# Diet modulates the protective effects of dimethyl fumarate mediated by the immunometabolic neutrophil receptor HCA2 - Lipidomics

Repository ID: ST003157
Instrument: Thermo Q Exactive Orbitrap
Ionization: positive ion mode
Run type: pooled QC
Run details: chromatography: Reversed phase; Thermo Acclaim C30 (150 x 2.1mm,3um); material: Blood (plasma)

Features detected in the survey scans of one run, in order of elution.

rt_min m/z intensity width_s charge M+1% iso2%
14.41 822.6357 3.8e6 18 1 50 -
14.41 535.4717 1.0e6 13 1 37 -
14.41 826.5715 6.9e5 23 1 49 -
14.41 664.4560 4.5e5 37 1 34 -
14.41 548.4342 4.1e5 10 - - -
14.41 401.3407 4.0e5 10 1 34 -
14.41 832.6195 3.8e5 10 1 35 -
14.41 894.5564 2.5e5 10 - - -
14.41 590.5251 2.2e5 10 - - -
14.41 744.5887 2.1e5 8 - - -
14.41 607.3902 2.1e5 21 1 40 -
14.41 962.5436 1.6e5 14 - - -
14.41 734.4704 1.5e5 44 - - -
14.44 569.4321 9.3e6 14 1 38 9
14.44 531.4770 9.0e6 13 1 36 8
14.44 1083.9284 6.2e6 10 1 73 32
14.44 782.6047 3.6e6 10 1 44 11
14.44 479.4090 7.9e5 13 1 27 -
14.44 492.4411 7.2e5 13 1 43 -
14.44 549.4707 5.6e5 10 - - -
14.44 685.5502 5.6e5 37 1 54 -
14.44 1099.9012 4.9e5 14 1 98 43
14.44 844.6184 4.7e5 18 1 61 -
14.44 1121.9620 3.3e5 9 1 81 -
14.44 359.3297 2.8e5 13 - - -
14.44 549.5632 2.7e5 10 - - -
14.44 549.4497 2.7e5 8 - - -
14.44 1615.4011 2.0e5 8 - - -
14.44 430.9132 1.8e5 15 - - -
14.44 604.5658 1.6e5 20 - - -
14.44 589.5306 1.5e5 11 - - -
14.47 591.4946 1.9e6 13 1 34 -
14.47 792.6311 8.7e5 15 1 46 -
14.47 756.5900 6.1e5 13 1 53 -
14.47 752.6395 3.8e5 14 1 50 -
14.47 690.5077 3.3e5 83 1 57 -
14.47 712.4886 3.3e5 43 - - -
14.47 962.7202 3.3e5 11 1 83 -
14.47 576.5356 3.2e5 19 1 39 -
14.47 770.6476 2.6e5 16 1 61 -
